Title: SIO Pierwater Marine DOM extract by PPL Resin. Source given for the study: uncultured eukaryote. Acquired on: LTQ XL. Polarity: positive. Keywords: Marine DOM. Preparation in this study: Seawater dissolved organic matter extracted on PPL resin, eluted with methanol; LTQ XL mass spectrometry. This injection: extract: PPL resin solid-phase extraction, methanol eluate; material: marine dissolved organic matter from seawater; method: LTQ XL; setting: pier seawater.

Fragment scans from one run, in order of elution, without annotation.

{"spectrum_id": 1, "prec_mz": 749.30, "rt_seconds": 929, "mzs": [675.434,687.457,689.412,704.500,705.513,713.536,716.554,717.434,730.450,731.438], "intensities": [0.172,0.134,0.302,0.137,0.364,0.147,0.756,1.000,0.360,0.693]}

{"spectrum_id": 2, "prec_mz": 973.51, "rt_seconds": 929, "mzs": [845.647,899.599,928.645,929.604,937.658,940.679,941.590,942.612,954.678,955.576], "intensities": [0.222,0.146,0.202,0.327,0.205,0.843,1.000,0.158,0.616,0.599]}

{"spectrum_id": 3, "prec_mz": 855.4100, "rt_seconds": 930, "mzs": [727.493,781.647,793.358,795.595,811.629,819.557,822.697,823.482,836.784,837.551], "intensities": [0.166,0.260,0.197,0.296,0.297,0.197,0.558,1.000,0.417,0.513]}

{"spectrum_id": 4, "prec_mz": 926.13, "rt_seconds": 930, "mzs": [797.503,863.476,865.442,881.496,882.593,889.572,893.477,894.458,907.544,908.460], "intensities": [0.236,0.126,0.167,0.295,0.176,0.178,1.000,0.561,0.731,0.369]}

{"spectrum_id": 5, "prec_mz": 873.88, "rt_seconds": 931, "mzs": [745.446,799.535,813.540,829.503,830.519,837.505,841.472,842.593,855.528,856.611], "intensities": [0.184,0.110,0.114,0.277,0.113,0.180,1.000,0.393,0.675,0.305]}

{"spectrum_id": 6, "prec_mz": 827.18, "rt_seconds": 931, "mzs": [753.562,766.488,767.492,782.750,783.510,790.470,794.494,795.406,808.474,809.473], "intensities": [0.174,0.263,0.246,0.267,0.190,0.182,0.923,1.000,0.662,0.668]}

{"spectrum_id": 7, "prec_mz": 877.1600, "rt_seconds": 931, "mzs": [803.557,816.530,817.450,832.547,833.554,840.543,844.557,845.474,858.471,859.451], "intensities": [0.173,0.225,0.260,0.267,0.341,0.156,1.000,0.887,0.801,0.727]}

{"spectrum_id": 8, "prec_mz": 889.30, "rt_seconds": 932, "mzs": [814.509,829.565,844.558,845.475,852.599,853.599,856.539,857.462,870.537,871.517], "intensities": [0.215,0.254,0.272,0.304,0.144,0.157,1.000,0.956,0.530,0.776]}

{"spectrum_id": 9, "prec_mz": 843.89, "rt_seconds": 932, "mzs": [715.421,770.542,783.470,799.533,800.578,807.672,811.475,812.471,825.490,826.578], "intensities": [0.203,0.097,0.108,0.265,0.106,0.162,1.000,0.382,0.542,0.298]}

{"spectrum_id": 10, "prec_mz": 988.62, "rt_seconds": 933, "mzs": [860.630,927.578,943.696,944.558,955.626,956.548,957.608,969.588,970.549,971.595], "intensities": [0.196,0.155,0.156,0.246,0.455,1.000,0.181,0.214,0.629,0.153]}

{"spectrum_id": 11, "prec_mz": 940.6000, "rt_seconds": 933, "mzs": [812.567,880.616,881.499,896.635,904.255,907.743,908.518,909.534,921.961,922.644], "intensities": [0.194,0.214,0.140,0.291,0.304,0.414,1.000,0.183,0.366,0.625]}

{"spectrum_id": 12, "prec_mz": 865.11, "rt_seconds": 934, "mzs": [736.613,737.555,791.508,805.463,820.615,821.568,832.496,833.427,846.501,847.596], "intensities": [0.159,0.141,0.154,0.169,0.194,0.178,1.000,0.767,0.664,0.503]}

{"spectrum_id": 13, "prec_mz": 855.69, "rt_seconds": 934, "mzs": [727.508,793.489,795.481,811.464,812.613,819.532,823.503,824.521,837.490,838.576], "intensities": [0.155,0.116,0.166,0.361,0.111,0.219,1.000,0.233,0.685,0.132]}

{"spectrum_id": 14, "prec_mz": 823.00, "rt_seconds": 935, "mzs": [748.585,749.554,762.592,763.552,778.468,779.466,790.471,791.454,804.448,805.490], "intensities": [0.137,0.179,0.216,0.146,0.305,0.247,1.000,0.621,0.686,0.448]}

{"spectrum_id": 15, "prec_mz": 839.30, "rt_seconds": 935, "mzs": [711.542,777.516,779.454,794.612,795.504,803.576,806.526,807.513,820.539,821.537], "intensities": [0.160,0.146,0.170,0.117,0.353,0.226,0.699,1.000,0.538,0.735]}

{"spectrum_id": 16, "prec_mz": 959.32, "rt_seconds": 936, "mzs": [831.572,896.646,914.562,915.570,922.728,923.736,926.524,927.555,940.576,941.564], "intensities": [0.269,0.142,0.305,0.341,0.160,0.183,0.973,1.000,0.691,0.690]}

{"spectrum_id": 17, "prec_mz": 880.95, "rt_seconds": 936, "mzs": [738.411,806.526,807.475,821.427,836.585,844.586,848.454,849.531,862.511,863.549], "intensities": [0.146,0.177,0.158,0.270,0.241,0.158,1.000,0.765,0.679,0.470]}

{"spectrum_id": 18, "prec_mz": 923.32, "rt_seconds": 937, "mzs": [795.478,861.551,878.491,879.582,886.621,887.558,890.504,891.583,904.557,905.554], "intensities": [0.176,0.191,0.179,0.324,0.182,0.206,0.941,1.000,0.607,0.760]}

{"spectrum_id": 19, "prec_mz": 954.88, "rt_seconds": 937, "mzs": [826.613,881.617,894.604,910.556,911.556,918.553,922.494,923.553,936.585,937.585], "intensities": [0.206,0.173,0.140,0.353,0.164,0.171,1.000,0.545,0.607,0.403]}

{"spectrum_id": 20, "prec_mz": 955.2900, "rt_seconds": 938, "mzs": [826.600,827.533,895.598,910.513,911.600,919.594,922.508,923.535,936.552,937.555], "intensities": [0.158,0.246,0.170,0.203,0.208,0.216,0.968,1.000,0.665,0.690]}

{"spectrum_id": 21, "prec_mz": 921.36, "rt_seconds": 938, "mzs": [793.658,847.533,860.548,876.654,877.554,884.573,888.582,889.511,902.556,903.571], "intensities": [0.130,0.199,0.156,0.254,0.262,0.164,0.790,1.000,0.584,0.567]}

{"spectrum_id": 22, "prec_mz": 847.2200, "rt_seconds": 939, "mzs": [773.591,786.468,787.469,802.616,803.509,814.536,815.446,817.771,828.424,829.484], "intensities": [0.195,0.136,0.303,0.269,0.258,1.000,0.895,0.113,0.504,0.750]}

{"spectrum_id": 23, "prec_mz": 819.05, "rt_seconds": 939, "mzs": [745.552,758.482,759.487,774.481,775.575,782.550,786.410,787.431,800.468,801.440], "intensities": [0.204,0.202,0.271,0.254,0.296,0.171,1.000,0.949,0.675,0.737]}

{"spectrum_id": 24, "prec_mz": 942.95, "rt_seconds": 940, "mzs": [814.584,815.539,868.526,898.603,899.518,906.534,910.555,911.552,924.525,925.569], "intensities": [0.225,0.229,0.162,0.374,0.269,0.206,1.000,0.896,0.723,0.526]}

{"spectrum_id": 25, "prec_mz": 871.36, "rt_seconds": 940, "mzs": [797.563,809.522,811.505,826.597,827.457,835.599,838.497,839.409,852.638,853.481], "intensities": [0.188,0.179,0.197,0.165,0.406,0.205,0.649,1.000,0.579,0.732]}

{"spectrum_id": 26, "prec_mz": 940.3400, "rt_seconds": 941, "mzs": [811.502,865.559,877.493,879.536,895.528,903.539,907.556,908.547,921.581,922.485], "intensities": [0.150,0.102,0.092,0.125,0.258,0.133,1.000,0.460,0.583,0.361]}

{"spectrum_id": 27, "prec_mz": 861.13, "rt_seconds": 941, "mzs": [786.458,787.446,801.481,816.543,817.541,825.509,828.519,829.516,842.491,843.474], "intensities": [0.188,0.200,0.242,0.223,0.327,0.191,1.000,0.954,0.769,0.579]}

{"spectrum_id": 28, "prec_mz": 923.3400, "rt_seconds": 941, "mzs": [848.516,849.491,862.595,863.441,878.611,879.681,890.558,891.567,904.577,905.558], "intensities": [0.198,0.242,0.201,0.205,0.285,0.319,0.950,1.000,0.697,0.652]}

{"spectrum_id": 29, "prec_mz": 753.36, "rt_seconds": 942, "mzs": [679.458,691.483,692.875,693.489,709.434,717.503,720.571,721.414,734.557,735.476], "intensities": [0.229,0.144,0.176,0.212,0.305,0.160,0.580,1.000,0.340,0.646]}

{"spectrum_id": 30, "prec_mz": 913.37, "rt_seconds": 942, "mzs": [785.511,853.564,868.567,869.469,876.533,877.566,880.640,881.582,894.513,895.529], "intensities": [0.247,0.166,0.247,0.265,0.173,0.214,0.947,1.000,0.502,0.708]}

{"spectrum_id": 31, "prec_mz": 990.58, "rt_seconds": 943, "mzs": [862.510,928.677,945.619,946.549,954.642,957.633,958.497,959.492,971.544,972.553], "intensities": [0.165,0.123,0.201,0.170,0.160,0.765,1.000,0.148,0.450,0.634]}

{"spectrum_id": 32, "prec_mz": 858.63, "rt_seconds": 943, "mzs": [730.547,798.538,799.447,814.455,815.575,822.582,826.433,827.455,840.502,841.562], "intensities": [0.114,0.171,0.115,0.304,0.153,0.184,1.000,0.368,0.738,0.242]}

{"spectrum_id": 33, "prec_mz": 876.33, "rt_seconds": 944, "mzs": [748.440,814.516,816.499,832.529,840.568,843.503,844.490,845.409,857.569,858.491], "intensities": [0.150,0.153,0.197,0.240,0.147,1.000,0.742,0.141,0.585,0.587]}

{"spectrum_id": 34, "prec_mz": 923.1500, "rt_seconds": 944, "mzs": [861.420,862.466,863.551,878.594,879.597,886.650,890.497,891.604,904.488,905.554], "intensities": [0.181,0.218,0.238,0.448,0.258,0.172,1.000,0.972,0.719,0.708]}

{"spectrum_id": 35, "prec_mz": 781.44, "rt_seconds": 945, "mzs": [707.481,721.482,731.419,737.475,748.657,749.552,750.475,751.639,762.529,763.391], "intensities": [0.233,0.290,0.138,0.464,0.232,1.000,0.134,0.161,0.143,0.753]}

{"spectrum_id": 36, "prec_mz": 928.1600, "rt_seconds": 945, "mzs": [799.532,865.462,867.652,883.558,884.638,891.527,895.516,896.605,909.534,910.512], "intensities": [0.246,0.113,0.204,0.347,0.136,0.242,1.000,0.438,0.695,0.328]}

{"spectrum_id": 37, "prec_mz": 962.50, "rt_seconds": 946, "mzs": [887.516,888.522,917.632,918.643,925.719,929.564,930.553,931.620,943.605,944.628], "intensities": [0.194,0.180,0.188,0.278,0.193,0.955,1.000,0.241,0.636,0.548]}

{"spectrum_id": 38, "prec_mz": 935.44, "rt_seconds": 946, "mzs": [807.083,861.613,875.563,890.637,891.531,899.506,902.675,903.582,916.569,917.539], "intensities": [0.162,0.224,0.206,0.219,0.360,0.279,1.000,0.812,0.555,0.684]}

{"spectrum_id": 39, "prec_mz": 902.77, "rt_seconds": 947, "mzs": [774.316,828.566,829.472,842.569,858.594,859.509,870.476,871.509,884.504,885.529], "intensities": [0.175,0.128,0.130,0.173,0.222,0.132,1.000,0.611,0.718,0.365]}

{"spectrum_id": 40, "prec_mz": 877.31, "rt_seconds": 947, "mzs": [803.563,817.666,832.532,833.465,841.497,844.642,845.481,847.598,858.586,859.527], "intensities": [0.183,0.255,0.179,0.339,0.173,0.794,1.000,0.160,0.601,0.536]}

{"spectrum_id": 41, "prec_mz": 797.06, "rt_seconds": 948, "mzs": [669.434,736.509,737.441,752.462,753.479,760.512,764.448,765.487,778.494,779.439], "intensities": [0.196,0.187,0.247,0.302,0.234,0.183,0.995,1.000,0.661,0.585]}

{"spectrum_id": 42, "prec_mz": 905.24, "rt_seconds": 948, "mzs": [777.601,831.468,844.529,845.530,860.506,861.599,872.580,873.557,886.577,887.527], "intensities": [0.227,0.226,0.185,0.202,0.294,0.358,1.000,0.963,0.650,0.794]}

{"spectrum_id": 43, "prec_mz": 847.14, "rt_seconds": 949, "mzs": [719.595,786.552,802.464,803.548,810.473,811.467,814.501,815.492,828.492,829.452], "intensities": [0.202,0.166,0.318,0.296,0.207,0.175,0.935,1.000,0.728,0.653]}

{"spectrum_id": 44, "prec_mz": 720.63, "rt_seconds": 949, "mzs": [646.557,647.439,660.411,661.392,676.427,677.425,688.372,689.432,702.440,703.403], "intensities": [0.120,0.142,0.108,0.220,0.215,0.184,1.000,0.666,0.620,0.499]}

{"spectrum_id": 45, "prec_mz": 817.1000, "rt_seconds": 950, "mzs": [689.470,743.457,755.478,757.502,772.535,773.541,784.462,785.481,798.491,799.502], "intensities": [0.260,0.256,0.233,0.236,0.265,0.368,1.000,0.986,0.712,0.844]}

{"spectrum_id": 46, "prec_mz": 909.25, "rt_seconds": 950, "mzs": [781.433,834.528,847.486,849.523,864.558,865.590,876.601,877.561,890.566,891.570], "intensities": [0.178,0.180,0.165,0.235,0.313,0.289,0.960,1.000,0.739,0.580]}

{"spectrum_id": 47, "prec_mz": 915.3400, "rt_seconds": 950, "mzs": [841.624,853.588,854.531,870.571,871.519,878.430,882.563,883.491,896.695,897.557], "intensities": [0.184,0.182,0.161,0.198,0.322,0.148,0.915,1.000,0.534,0.658]}

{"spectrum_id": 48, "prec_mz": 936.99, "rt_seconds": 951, "mzs": [808.605,863.518,877.518,892.762,900.508,901.594,904.573,905.554,918.499,919.526], "intensities": [0.183,0.166,0.191,0.208,0.192,0.147,1.000,0.724,0.604,0.615]}

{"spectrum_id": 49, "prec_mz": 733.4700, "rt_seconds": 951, "mzs": [605.398,659.468,673.419,689.429,697.429,700.693,701.436,702.436,714.762,715.501], "intensities": [0.174,0.115,0.181,0.332,0.135,0.163,1.000,0.137,0.177,0.573]}

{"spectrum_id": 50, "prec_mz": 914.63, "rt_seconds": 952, "mzs": [786.604,840.486,852.543,854.525,870.662,878.515,882.462,883.584,896.515,897.541], "intensities": [0.161,0.088,0.094,0.175,0.242,0.166,1.000,0.199,0.630,0.142]}

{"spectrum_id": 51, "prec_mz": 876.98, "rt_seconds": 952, "mzs": [749.548,803.529,817.500,832.508,833.520,841.601,844.535,845.468,858.491,859.419], "intensities": [0.167,0.143,0.218,0.228,0.259,0.219,1.000,0.910,0.670,0.604]}

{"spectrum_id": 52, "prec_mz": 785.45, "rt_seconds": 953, "mzs": [709.268,711.449,723.551,725.479,741.517,749.508,753.294,766.500,767.416,768.530], "intensities": [0.082,0.222,0.133,0.245,0.250,0.153,1.000,0.140,0.534,0.093]}

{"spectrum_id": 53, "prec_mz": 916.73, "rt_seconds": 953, "mzs": [788.524,842.511,856.640,872.591,873.509,880.527,884.467,885.506,898.500,899.421], "intensities": [0.142,0.145,0.226,0.301,0.150,0.153,1.000,0.361,0.581,0.339]}

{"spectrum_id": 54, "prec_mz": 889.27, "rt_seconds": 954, "mzs": [828.546,829.589,844.543,845.566,852.649,853.508,856.495,857.590,870.493,871.502], "intensities": [0.184,0.243,0.254,0.370,0.189,0.207,1.000,0.873,0.773,0.708]}

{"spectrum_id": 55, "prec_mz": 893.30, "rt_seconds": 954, "mzs": [819.582,832.622,833.511,848.645,849.509,857.496,860.505,861.560,874.592,875.527], "intensities": [0.187,0.131,0.265,0.192,0.275,0.153,0.922,1.000,0.539,0.592]}

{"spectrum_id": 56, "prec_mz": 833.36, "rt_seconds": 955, "mzs": [705.544,759.458,773.583,788.725,789.531,797.610,800.680,801.507,814.588,815.504], "intensities": [0.230,0.219,0.223,0.118,0.276,0.188,0.528,1.000,0.335,0.802]}

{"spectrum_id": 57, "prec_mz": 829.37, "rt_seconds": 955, "mzs": [701.549,755.490,769.460,785.544,793.573,796.617,797.491,801.411,810.514,811.484], "intensities": [0.165,0.225,0.202,0.295,0.136,0.315,1.000,0.117,0.132,0.734]}

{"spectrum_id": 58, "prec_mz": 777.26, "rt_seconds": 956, "mzs": [649.409,703.546,717.487,732.519,733.487,741.579,744.459,745.444,758.440,759.427], "intensities": [0.123,0.130,0.168,0.183,0.270,0.141,0.659,1.000,0.485,0.590]}

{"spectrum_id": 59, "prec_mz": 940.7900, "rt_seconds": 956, "mzs": [812.332,867.464,880.628,896.789,897.772,904.622,908.530,909.507,922.459,923.539], "intensities": [0.301,0.153,0.261,0.237,0.228,0.250,1.000,0.536,0.743,0.411]}

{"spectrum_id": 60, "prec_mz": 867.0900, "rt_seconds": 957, "mzs": [792.513,793.469,807.568,822.518,823.533,830.576,834.432,835.459,848.471,849.501], "intensities": [0.202,0.203,0.185,0.233,0.252,0.165,1.000,0.835,0.602,0.558]}

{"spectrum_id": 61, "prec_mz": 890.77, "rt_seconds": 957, "mzs": [816.531,828.606,831.480,846.658,847.511,854.472,858.400,859.476,872.500,873.484], "intensities": [0.171,0.162,0.136,0.252,0.165,0.156,1.000,0.479,0.849,0.424]}

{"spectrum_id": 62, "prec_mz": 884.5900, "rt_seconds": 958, "mzs": [756.615,808.488,810.580,824.490,840.457,848.513,852.461,853.529,866.535,867.715], "intensities": [0.125,0.139,0.171,0.182,0.219,0.141,1.000,0.175,0.734,0.242]}

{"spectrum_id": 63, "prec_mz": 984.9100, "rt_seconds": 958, "mzs": [856.502,857.691,923.538,940.558,941.586,948.585,952.488,953.576,966.499,967.587], "intensities": [0.211,0.167,0.116,0.227,0.182,0.180,1.000,0.494,0.648,0.359]}

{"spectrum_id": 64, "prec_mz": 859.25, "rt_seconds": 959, "mzs": [784.553,785.528,798.496,814.590,815.542,823.450,826.509,827.471,840.549,841.559], "intensities": [0.276,0.217,0.245,0.377,0.413,0.257,0.964,1.000,0.645,0.714]}

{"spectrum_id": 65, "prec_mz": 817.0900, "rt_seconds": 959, "mzs": [689.464,743.494,757.481,772.463,773.487,781.419,784.499,785.544,798.506,799.514], "intensities": [0.213,0.200,0.216,0.227,0.312,0.162,0.975,1.000,0.724,0.756]}

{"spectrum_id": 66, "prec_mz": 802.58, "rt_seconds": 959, "mzs": [674.503,729.506,743.493,758.491,759.473,766.545,770.421,771.436,784.500,785.505], "intensities": [0.145,0.160,0.168,0.259,0.158,0.178,1.000,0.443,0.740,0.363]}

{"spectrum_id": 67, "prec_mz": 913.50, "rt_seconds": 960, "mzs": [839.591,851.494,853.631,868.709,869.537,877.280,880.741,881.609,894.639,895.506], "intensities": [0.175,0.194,0.248,0.120,0.316,0.296,0.367,1.000,0.244,0.833]}

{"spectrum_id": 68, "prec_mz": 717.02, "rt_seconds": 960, "mzs": [589.412,643.396,655.432,657.438,672.412,673.428,684.362,685.433,698.481,699.431], "intensities": [0.140,0.161,0.175,0.182,0.227,0.353,0.727,1.000,0.570,0.539]}

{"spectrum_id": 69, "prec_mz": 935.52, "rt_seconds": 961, "mzs": [807.447,861.588,875.606,885.624,891.621,899.647,902.735,903.578,916.773,917.544], "intensities": [0.237,0.187,0.159,0.138,0.273,0.217,0.568,1.000,0.447,0.603]}

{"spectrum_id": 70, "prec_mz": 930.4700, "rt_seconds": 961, "mzs": [855.533,868.575,869.659,885.600,886.633,897.547,898.540,899.609,911.584,912.563], "intensities": [0.133,0.120,0.127,0.197,0.184,1.000,0.678,0.119,0.477,0.523]}

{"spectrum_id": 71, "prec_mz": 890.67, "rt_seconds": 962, "mzs": [817.462,828.538,830.457,846.512,847.509,854.561,858.477,859.472,872.544,873.582], "intensities": [0.125,0.136,0.136,0.183,0.124,0.193,1.000,0.318,0.617,0.246]}

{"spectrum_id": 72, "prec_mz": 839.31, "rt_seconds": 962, "mzs": [764.449,765.427,779.190,794.543,795.531,803.618,806.626,807.512,820.521,821.519], "intensities": [0.206,0.266,0.319,0.207,0.338,0.175,0.922,1.000,0.524,0.733]}

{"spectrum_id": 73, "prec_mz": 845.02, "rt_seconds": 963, "mzs": [717.553,783.445,785.470,800.509,801.596,809.476,812.478,813.522,826.497,827.449], "intensities": [0.187,0.177,0.193,0.275,0.251,0.203,0.847,1.000,0.700,0.654]}

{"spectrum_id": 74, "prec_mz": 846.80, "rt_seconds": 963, "mzs": [718.369,772.533,786.476,802.533,803.569,810.617,814.487,815.502,828.497,829.497], "intensities": [0.143,0.133,0.198,0.422,0.243,0.156,1.000,0.565,0.683,0.365]}

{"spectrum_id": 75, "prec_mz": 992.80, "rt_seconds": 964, "mzs": [864.600,930.451,932.575,948.630,949.555,956.530,960.515,961.508,974.476,975.659], "intensities": [0.200,0.129,0.128,0.245,0.150,0.187,1.000,0.367,0.644,0.245]}

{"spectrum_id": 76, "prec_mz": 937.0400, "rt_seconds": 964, "mzs": [808.521,876.647,877.718,892.526,893.626,900.610,904.532,905.543,918.557,919.576], "intensities": [0.173,0.192,0.219,0.283,0.275,0.170,1.000,0.854,0.835,0.663]}

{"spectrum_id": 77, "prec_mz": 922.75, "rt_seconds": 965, "mzs": [848.518,862.467,863.580,878.446,879.588,886.581,890.492,891.577,904.519,905.647], "intensities": [0.207,0.150,0.156,0.229,0.153,0.191,1.000,0.422,0.688,0.356]}

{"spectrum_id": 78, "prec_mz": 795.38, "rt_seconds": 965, "mzs": [633.376,721.547,733.540,735.441,751.441,759.603,762.562,763.500,776.616,777.502], "intensities": [0.151,0.187,0.130,0.335,0.341,0.170,0.441,1.000,0.434,0.573]}

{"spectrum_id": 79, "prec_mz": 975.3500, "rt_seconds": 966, "mzs": [846.607,847.617,930.581,931.523,938.869,939.727,942.505,943.580,956.518,957.512], "intensities": [0.234,0.188,0.252,0.253,0.151,0.171,0.962,1.000,0.587,0.568]}

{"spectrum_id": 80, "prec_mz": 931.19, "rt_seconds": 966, "mzs": [802.579,803.475,857.627,886.599,887.669,895.618,898.531,899.584,912.536,913.662], "intensities": [0.166,0.222,0.177,0.200,0.271,0.203,1.000,0.961,0.726,0.677]}

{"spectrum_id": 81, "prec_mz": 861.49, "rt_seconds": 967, "mzs": [733.619,787.691,799.510,801.562,811.444,817.381,825.409,828.889,829.499,843.504], "intensities": [0.147,0.195,0.176,0.246,0.125,0.467,0.198,0.250,1.000,0.892]}

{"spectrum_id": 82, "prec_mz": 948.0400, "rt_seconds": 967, "mzs": [819.717,873.521,885.655,888.615,903.481,911.537,915.491,916.507,929.509,930.513], "intensities": [0.220,0.102,0.086,0.091,0.279,0.202,1.000,0.423,0.524,0.232]}

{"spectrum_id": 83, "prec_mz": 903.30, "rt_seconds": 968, "mzs": [829.473,841.519,842.644,843.627,858.413,859.616,870.544,871.474,884.467,885.540], "intensities": [0.120,0.182,0.142,0.175,0.251,0.289,0.998,1.000,0.498,0.513]}

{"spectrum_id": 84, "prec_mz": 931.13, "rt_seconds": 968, "mzs": [802.642,857.440,871.577,886.628,887.544,894.555,898.593,899.626,912.570,913.519], "intensities": [0.241,0.138,0.165,0.298,0.172,0.151,1.000,0.730,0.680,0.427]}

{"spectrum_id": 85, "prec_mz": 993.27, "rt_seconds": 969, "mzs": [864.530,865.502,948.576,949.594,956.679,957.655,960.456,961.545,974.463,975.551], "intensities": [0.226,0.284,0.276,0.215,0.197,0.217,1.000,0.950,0.555,0.622]}

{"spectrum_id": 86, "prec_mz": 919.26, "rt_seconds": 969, "mzs": [791.677,845.537,858.577,874.563,875.637,882.751,886.496,887.570,900.563,901.616], "intensities": [0.174,0.186,0.161,0.293,0.272,0.167,0.966,1.000,0.747,0.692]}

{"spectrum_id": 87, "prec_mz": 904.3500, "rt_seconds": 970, "mzs": [829.515,841.533,843.471,844.464,859.568,867.693,871.591,872.561,885.566,886.593], "intensities": [0.177,0.178,0.238,0.148,0.323,0.166,1.000,0.516,0.765,0.489]}

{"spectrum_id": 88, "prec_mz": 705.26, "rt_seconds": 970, "mzs": [557.217,577.426,643.469,645.499,661.423,669.445,672.375,673.392,686.466,687.379], "intensities": [0.223,0.160,0.168,0.179,0.373,0.164,0.515,1.000,0.319,0.706]}

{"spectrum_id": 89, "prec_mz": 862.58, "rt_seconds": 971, "mzs": [734.536,788.567,802.607,818.529,819.607,826.491,830.410,831.449,844.449,845.475], "intensities": [0.102,0.218,0.320,0.250,0.124,0.202,1.000,0.284,0.673,0.211]}

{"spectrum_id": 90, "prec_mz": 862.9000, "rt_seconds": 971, "mzs": [788.421,789.466,802.518,818.466,819.371,826.501,830.457,831.467,844.523,845.587], "intensities": [0.171,0.236,0.195,0.222,0.229,0.180,1.000,0.604,0.805,0.378]}

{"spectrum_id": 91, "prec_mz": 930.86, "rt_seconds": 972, "mzs": [802.583,857.543,871.621,886.567,887.571,894.565,898.577,899.538,912.548,913.522], "intensities": [0.203,0.169,0.158,0.283,0.234,0.175,1.000,0.453,0.693,0.496]}

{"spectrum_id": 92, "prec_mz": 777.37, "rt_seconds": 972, "mzs": [703.522,715.460,717.401,733.471,741.466,744.396,745.382,746.457,758.528,759.489], "intensities": [0.144,0.107,0.202,0.301,0.160,0.375,1.000,0.117,0.354,0.564]}

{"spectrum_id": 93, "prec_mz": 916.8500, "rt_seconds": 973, "mzs": [789.456,843.547,857.486,872.567,873.552,881.499,884.525,885.527,898.480,899.481], "intensities": [0.160,0.135,0.166,0.219,0.157,0.153,1.000,0.545,0.547,0.393]}

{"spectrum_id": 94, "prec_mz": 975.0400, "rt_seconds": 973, "mzs": [846.625,847.524,900.540,915.668,930.524,931.522,942.532,943.538,956.497,957.585], "intensities": [0.161,0.152,0.133,0.172,0.294,0.207,1.000,0.794,0.632,0.511]}

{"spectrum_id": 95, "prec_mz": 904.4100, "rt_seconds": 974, "mzs": [829.563,843.504,844.490,859.555,860.641,871.602,872.534,873.539,885.596,886.547], "intensities": [0.269,0.169,0.179,0.187,0.253,1.000,0.762,0.234,0.651,0.589]}

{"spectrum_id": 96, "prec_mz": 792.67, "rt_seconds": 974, "mzs": [719.536,732.537,733.501,748.445,749.463,756.596,760.421,761.481,774.493,775.487], "intensities": [0.156,0.154,0.194,0.314,0.172,0.171,1.000,0.370,0.800,0.284]}

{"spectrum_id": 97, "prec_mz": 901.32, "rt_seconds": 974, "mzs": [827.506,840.681,841.522,856.579,857.580,865.614,868.505,869.537,882.608,883.560], "intensities": [0.178,0.184,0.252,0.232,0.326,0.200,1.000,0.967,0.756,0.827]}

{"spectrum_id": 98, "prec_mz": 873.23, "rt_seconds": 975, "mzs": [799.508,812.574,813.538,828.644,829.610,836.438,840.591,841.535,854.532,855.477], "intensities": [0.179,0.179,0.199,0.393,0.243,0.206,1.000,0.805,0.784,0.693]}

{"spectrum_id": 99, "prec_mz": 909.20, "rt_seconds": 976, "mzs": [780.581,835.535,849.596,864.522,865.702,872.631,876.486,877.504,890.518,891.494], "intensities": [0.134,0.170,0.164,0.267,0.307,0.149,1.000,0.741,0.616,0.523]}

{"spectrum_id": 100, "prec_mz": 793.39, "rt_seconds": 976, "mzs": [665.297,719.514,731.463,733.420,749.583,757.485,760.648,761.465,774.815,775.549], "intensities": [0.156,0.210,0.158,0.246,0.386,0.182,0.335,1.000,0.382,0.576]}
